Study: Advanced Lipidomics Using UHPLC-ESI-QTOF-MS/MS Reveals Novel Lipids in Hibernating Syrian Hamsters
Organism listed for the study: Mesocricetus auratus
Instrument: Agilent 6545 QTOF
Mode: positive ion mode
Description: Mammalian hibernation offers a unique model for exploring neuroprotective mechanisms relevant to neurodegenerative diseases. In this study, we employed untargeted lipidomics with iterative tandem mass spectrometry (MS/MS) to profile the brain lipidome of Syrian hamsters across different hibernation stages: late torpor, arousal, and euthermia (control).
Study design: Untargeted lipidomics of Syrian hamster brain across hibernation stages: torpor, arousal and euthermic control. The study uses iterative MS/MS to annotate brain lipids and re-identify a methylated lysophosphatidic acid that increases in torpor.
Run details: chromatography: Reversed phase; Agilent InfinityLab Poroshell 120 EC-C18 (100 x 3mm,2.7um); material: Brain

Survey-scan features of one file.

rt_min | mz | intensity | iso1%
9.57 | 824.558 | 1.8e3 | -
9.57 | 768.556 | 1.5e3 | -
9.57 | 813.545 | 1.3e3 | -
9.57 | 929.531 | 7.0e2 | 79
9.57 | 971.520 | 6.4e2 | -
9.57 | 759.523 | 5.9e2 | -
9.57 | 886.546 | 4.3e2 | -
9.58 | 757.622 | 1.6e3 | 46
9.58 | 963.573 | 5.6e2 | -
9.58 | 774.542 | 4.8e2 | -
9.59 | 737.539 | 1.2e3 | 68
9.59 | 686.438 | 1.1e3 | -
9.59 | 787.555 | 7.4e2 | -
9.61 | 773.538 | 8.9e2 | -
9.63 | 746.569 | 6.8e2 | -
9.63 | 701.408 | 5.8e2 | -
9.64 | 1552.136 | 6.6e2 | -
9.64 | 120.091 | 4.6e2 | -
9.64 | 765.580 | 1.3e3 | -
9.64 | 816.574 | 1.2e3 | 62
9.64 | 804.622 | 1.1e3 | 62
9.64 | 666.463 | 8.0e2 | -
9.64 | 570.545 | 7.8e2 | -
9.64 | 708.512 | 6.7e2 | 50
9.64 | 788.555 | 4.3e2 | -
9.66 | 856.505 | 7.3e2 | -
9.67 | 1553.133 | 5.4e2 | 63
9.67 | 184.169 | 5.3e2 | -
9.68 | 878.506 | 5.6e2 | -
9.69 | 834.523 | 1.1e3 | 51
9.69 | 343.296 | 7.1e2 | -
9.69 | 429.374 | 5.4e2 | -
9.72 | 768.595 | 1.9e3 | 52
9.72 | 782.650 | 1.6e3 | 50
9.72 | 746.613 | 1.1e3 | -
9.72 | 924.580 | 6.4e2 | 56
9.72 | 918.523 | 6.1e2 | -
9.72 | 403.233 | 4.5e2 | -
9.72 | 741.598 | 4.4e2 | -
9.74 | 409.320 | 1.5e3 | 26
9.74 | 800.660 | 1.5e3 | 60
9.74 | 443.305 | 1.3e3 | 30
9.74 | 747.609 | 9.1e2 | -
9.74 | 823.646 | 6.8e2 | -
9.74 | 804.665 | 6.2e2 | -
9.76 | 771.601 | 1.1e3 | 36
9.76 | 457.321 | 8.8e2 | -
9.76 | 437.351 | 4.9e2 | -
9.76 | 1032.599 | 4.3e2 | -
9.77 | 950.596 | 1.5e3 | 62
9.77 | 429.289 | 1.3e3 | 34
9.77 | 423.336 | 1.0e3 | -
9.77 | 732.593 | 7.0e2 | 59
9.77 | 806.635 | 4.6e2 | -
9.77 | 415.273 | 4.3e2 | -
9.80 | 395.305 | 1.7e3 | 22
9.80 | 825.611 | 1.2e3 | 51
9.82 | 598.588 | 7.0e2 | 52
9.82 | 844.504 | 6.0e2 | -
9.82 | 236.128 | 4.3e2 | -
9.84 | 812.671 | 6.4e2 | 56
9.84 | 813.610 | 6.3e2 | -
9.84 | 762.502 | 1.9e3 | 53
9.84 | 150.112 | 6.6e2 | -
9.88 | 832.582 | 1.2e3 | -
9.88 | 388.317 | 4.4e2 | -
9.88 | 176.139 | 4.3e2 | -
9.90 | 688.521 | 4.6e2 | -
9.90 | 754.617 | 4.3e2 | -
9.90 | 285.229 | 1.3e3 | -
9.91 | 833.585 | 7.4e2 | -
9.93 | 340.393 | 4.6e2 | -
9.94 | 360.362 | 4.9e2 | -
9.94 | 758.615 | 5.9e2 | -
9.94 | 658.510 | 5.7e2 | -
9.95 | 385.378 | 4.7e2 | -
9.95 | 780.595 | 9.1e2 | 48
9.98 | 399.316 | 6.1e2 | -
9.98 | 188.968 | 4.4e2 | -
9.99 | 740.603 | 4.9e2 | -
10.00 | 104.107 | 5.6e2 | -
10.00 | 140.126 | 5.3e2 | -
10.01 | 537.534 | 6.0e2 | -
10.02 | 236.127 | 5.0e2 | -
10.03 | 596.591 | 6.6e2 | -
10.03 | 550.628 | 1.3e3 | 47
10.04 | 391.350 | 4.6e2 | -
10.04 | 538.398 | 1.3e3 | -
10.04 | 755.604 | 1.2e3 | 60
10.04 | 534.442 | 7.3e2 | -
10.05 | 788.518 | 1.2e3 | -
10.08 | 520.333 | 4.8e2 | -
10.08 | 539.397 | 4.6e2 | -
10.08 | 571.461 | 4.3e2 | -
10.08 | 684.202 | 5.6e2 | -
10.10 | 739.525 | 1.1e3 | -
10.10 | 789.521 | 6.2e2 | -
10.10 | 576.469 | 4.6e2 | -
10.10 | 178.124 | 4.5e2 | -
10.10 | 516.416 | 1.5e3 | -
